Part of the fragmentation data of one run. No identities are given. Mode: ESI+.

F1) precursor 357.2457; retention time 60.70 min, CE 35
179.0709; 2%
194.8416; 3%
213.1302; 4%
239.2023; 5%
247.1578; 2%
274.0043; 4%
287.0899; 3%
311.1835; 8%
315.8953; 29%
321.3446; 6%
339.3759; 100%

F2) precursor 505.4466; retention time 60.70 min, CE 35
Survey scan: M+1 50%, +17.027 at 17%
225.2599; 27%
251.2190; 47%
255.2671; 75%
311.3670; 68%
421.4323; 31%
438.0205; 21%
459.4039; 62%
463.6905; 29%
483.8194; 40%
487.3489; 100%
488.1794; 29%

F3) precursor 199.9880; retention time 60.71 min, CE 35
83.0291; 2%
98.0244; 3%
121.0885; 4%
136.1682; 3%
158.9262; 100%
163.1165; 4%
171.1107; 3%
181.9639; 8%

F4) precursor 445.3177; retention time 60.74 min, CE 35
174.1771; 3%
211.0713; 2%
227.1297; 100%
267.9057; 2%
283.1229; 5%
286.2007; 3%
311.1608; 5%
312.3789; 4%
348.2731; 2%
369.3621; 2%
381.4535; 4%
401.2477; 2%
402.2715; 6%
404.3197; 8%
422.3483; 4%
427.4883; 18%

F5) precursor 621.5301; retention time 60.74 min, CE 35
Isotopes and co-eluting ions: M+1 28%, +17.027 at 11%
308.2365; 25%
355.8182; 15%
371.2656; 22%
419.0734; 33%
429.2074; 15%
443.9460; 32%
453.2285; 28%
467.9236; 15%
472.1518; 22%
563.5757; 14%
575.2529; 34%
579.8729; 35%
603.4670; 100%

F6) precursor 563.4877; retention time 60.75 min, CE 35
255.1403; 85%
309.2136; 36%
311.1824; 33%
313.2154; 39%
324.3676; 86%
350.1461; 46%
370.0696; 58%
448.7264; 49%
457.4743; 43%
471.2460; 29%
481.3461; 43%
507.4877; 39%
516.0689; 54%
519.0804; 49%
522.1468; 59%
527.1786; 87%
532.9888; 46%
541.9349; 39%
545.0757; 100%
553.6570; 67%
554.4069; 46%

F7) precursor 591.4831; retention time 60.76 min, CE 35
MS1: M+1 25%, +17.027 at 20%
283.1682; 26%
294.0617; 49%
297.0413; 25%
321.0615; 22%
326.2295; 19%
341.2729; 34%
353.6533; 32%
428.3679; 31%
504.4868; 36%
517.8475; 27%
547.2910; 49%
549.7646; 21%
555.9979; 25%
561.9783; 19%
572.7902; 91%
574.0613; 100%
578.8676; 27%

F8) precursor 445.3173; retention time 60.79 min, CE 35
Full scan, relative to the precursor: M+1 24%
167.1663; 10%
183.2043; 3%
227.1900; 100%
231.0649; 2%
303.3188; 18%
349.2609; 2%
353.3163; 3%
369.1255; 2%
373.7362; 2%
382.4167; 5%
399.3506; 13%
404.2918; 9%
421.2827; 2%
422.3884; 11%
426.3217; 3%
427.4897; 26%
428.4362; 7%

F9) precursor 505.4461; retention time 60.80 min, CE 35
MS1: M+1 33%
311.3565; 53%
313.1053; 34%
315.3682; 69%
333.1196; 53%
378.2622; 28%
390.1941; 28%
411.1549; 34%
447.3442; 25%
461.3236; 68%
464.1916; 50%
466.0721; 34%
468.9730; 34%
486.8436; 100%
488.4709; 47%
492.7953; 50%

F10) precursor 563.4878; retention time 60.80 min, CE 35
209.1816; 58%
255.2665; 31%
291.0401; 37%
368.9467; 40%
370.0979; 25%
388.1624; 52%
399.3649; 28%
405.1570; 28%
446.2059; 34%
464.5596; 34%
499.2913; 49%
517.9106; 37%
521.0067; 49%
531.1672; 55%
535.5987; 37%
540.9553; 28%
545.1492; 40%
546.4327; 100%

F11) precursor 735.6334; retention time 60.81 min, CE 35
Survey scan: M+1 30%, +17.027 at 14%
369.0416; 84%
427.0367; 100%
611.8232; 52%
682.5967; 89%
716.5913; 68%

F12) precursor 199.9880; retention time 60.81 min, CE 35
67.0370; 4%
68.9249; 2%
82.0135; 4%
96.8669; 4%
158.9317; 100%
182.1868; 6%
182.9838; 2%

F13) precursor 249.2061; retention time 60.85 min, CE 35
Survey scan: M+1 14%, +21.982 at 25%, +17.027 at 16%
100.9393; 7%
114.9057; 32%
117.0134; 8%
173.0146; 100%
175.0236; 9%
205.1605; 3%
208.1306; 4%
221.0360; 3%
228.2578; 6%
231.1407; 22%
232.1038; 2%

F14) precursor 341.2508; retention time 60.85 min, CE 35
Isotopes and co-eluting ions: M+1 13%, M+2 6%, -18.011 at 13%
121.0260; 3%
134.9704; 3%
161.0388; 3%
177.0559; 2%
247.2859; 6%
299.9613; 3%
305.3680; 3%
323.2704; 100%
323.9998; 2%

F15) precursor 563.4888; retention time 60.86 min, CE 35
233.1601; 15%
255.1056; 100%
312.0284; 16%
313.1385; 57%
323.3673; 64%
324.1311; 33%
357.7399; 19%
358.3928; 33%
371.0965; 81%
431.0569; 23%
447.1389; 16%
461.5395; 19%
501.4653; 14%
526.9442; 34%
535.4703; 41%
541.6931; 19%
545.4119; 100%
546.3900; 40%

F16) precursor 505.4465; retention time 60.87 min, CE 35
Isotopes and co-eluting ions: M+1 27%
193.1714; 12%
246.9088; 14%
249.9650; 19%
254.7343; 11%
313.2051; 77%
349.1643; 21%
415.2391; 15%
445.4836; 22%
450.9955; 8%
454.4215; 9%
459.2301; 10%
460.6617; 17%
461.7779; 16%
468.5211; 10%
477.6833; 14%
483.2528; 18%
485.3194; 28%
487.8221; 100%
496.3720; 18%
496.9867; 14%

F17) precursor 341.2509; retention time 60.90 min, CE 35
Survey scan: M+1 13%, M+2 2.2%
109.0184; 3%
120.9763; 3%
135.0840; 2%
299.1442; 3%
305.3449; 4%
312.3543; 5%
313.3192; 4%
323.2437; 100%

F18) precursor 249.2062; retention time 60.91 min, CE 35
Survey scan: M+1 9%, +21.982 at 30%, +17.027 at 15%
99.1370; 2%
114.9332; 29%
116.9738; 12%
132.9986; 2%
173.0299; 100%
175.0441; 15%
189.0321; 4%
203.1436; 3%
207.9289; 6%
231.0767; 23%

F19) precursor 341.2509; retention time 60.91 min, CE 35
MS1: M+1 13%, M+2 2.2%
297.2433; 4%
301.1318; 2%
302.0388; 4%
314.3884; 27%
315.3239; 6%
325.2985; 100%

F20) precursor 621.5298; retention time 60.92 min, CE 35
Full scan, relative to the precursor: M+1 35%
199.0287; 100%
255.2142; 55%
370.9388; 57%
402.3791; 32%
462.9294; 38%
464.3166; 35%
523.3467; 35%
550.9083; 38%
566.2773; 49%
583.0496; 53%
598.5998; 52%
603.2972; 87%

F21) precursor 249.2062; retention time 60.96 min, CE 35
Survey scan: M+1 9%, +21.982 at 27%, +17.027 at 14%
114.8961; 38%
116.9714; 13%
173.0691; 100%
175.0368; 8%
191.1520; 6%
203.1930; 5%
204.9913; 2%
207.0943; 3%
207.9872; 9%
231.1302; 15%

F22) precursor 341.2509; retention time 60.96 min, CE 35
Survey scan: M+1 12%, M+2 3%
247.2096; 5%
283.3314; 3%
299.9274; 3%
305.2567; 6%
312.3370; 3%
313.2291; 7%
323.2427; 100%

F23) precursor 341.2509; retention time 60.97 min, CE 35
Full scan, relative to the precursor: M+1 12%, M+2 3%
297.3206; 3%
307.3254; 4%
315.3870; 5%
325.3987; 100%

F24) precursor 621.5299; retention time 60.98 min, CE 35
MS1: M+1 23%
255.0315; 41%
329.3015; 41%
353.3664; 82%
371.0435; 45%
419.0184; 33%
420.9326; 49%
467.4833; 43%
518.3846; 60%
527.4214; 49%
574.3686; 41%
576.7437; 53%
580.2452; 46%
584.5350; 83%
602.1381; 29%
602.8705; 87%
604.3650; 37%
611.9059; 100%

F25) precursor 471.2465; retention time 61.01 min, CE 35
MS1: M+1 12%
217.9736; 46%
261.7339; 2%
285.1989; 4%
384.2638; 3%
391.4310; 3%
394.2831; 4%
396.9469; 3%
399.2060; 3%
412.1242; 5%
413.0159; 3%
426.8014; 4%
430.1774; 100%
439.3782; 10%
446.1355; 4%
447.1424; 21%
448.1201; 9%
461.8693; 9%

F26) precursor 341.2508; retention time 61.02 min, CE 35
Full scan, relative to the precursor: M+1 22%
302.0747; 2%
307.1738; 3%
314.3860; 30%
325.3259; 100%

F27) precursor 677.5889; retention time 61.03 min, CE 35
281.3301; 22%
351.3536; 24%
368.3463; 19%
369.4270; 40%
545.3947; 37%
561.5060; 44%
599.4252; 42%
612.0795; 13%
645.3497; 31%
649.6961; 26%
656.4809; 41%
659.2430; 100%
660.1235; 81%
663.3348; 46%

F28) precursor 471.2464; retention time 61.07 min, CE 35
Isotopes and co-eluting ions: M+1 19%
176.9999; 11%
217.8075; 38%
244.2498; 4%
250.8337; 4%
253.0538; 5%
261.8833; 4%
300.9023; 6%
336.3969; 6%
345.2579; 4%
382.1284; 4%
391.2872; 5%
400.8356; 3%
413.2762; 9%
425.2381; 6%
430.1794; 100%
435.1243; 4%
439.0744; 7%
443.0796; 4%
447.9476; 27%
452.3601; 3%
453.4126; 48%
454.3072; 6%
459.4449; 6%
462.3521; 5%

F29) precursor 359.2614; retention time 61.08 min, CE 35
230.8507; 3%
255.2498; 2%
272.2914; 3%
275.9313; 4%
313.2776; 11%
318.0180; 6%
323.2512; 10%
341.2649; 100%
341.8996; 3%

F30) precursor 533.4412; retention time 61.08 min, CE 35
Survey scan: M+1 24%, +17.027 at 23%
282.3470; 61%
317.3847; 20%
330.0900; 38%
383.3569; 22%
396.9388; 23%
398.2440; 22%
421.2891; 14%
459.4081; 20%
487.6863; 23%
503.0364; 40%
504.5789; 20%
505.3192; 25%
509.7505; 47%
511.3475; 42%
512.2462; 20%
515.5756; 100%
516.5253; 23%
524.1997; 42%

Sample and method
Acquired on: LTQ-FT (Thermo Fisher Scientific)
Sample: blank injection
Title: LC-MS analysis of parsley
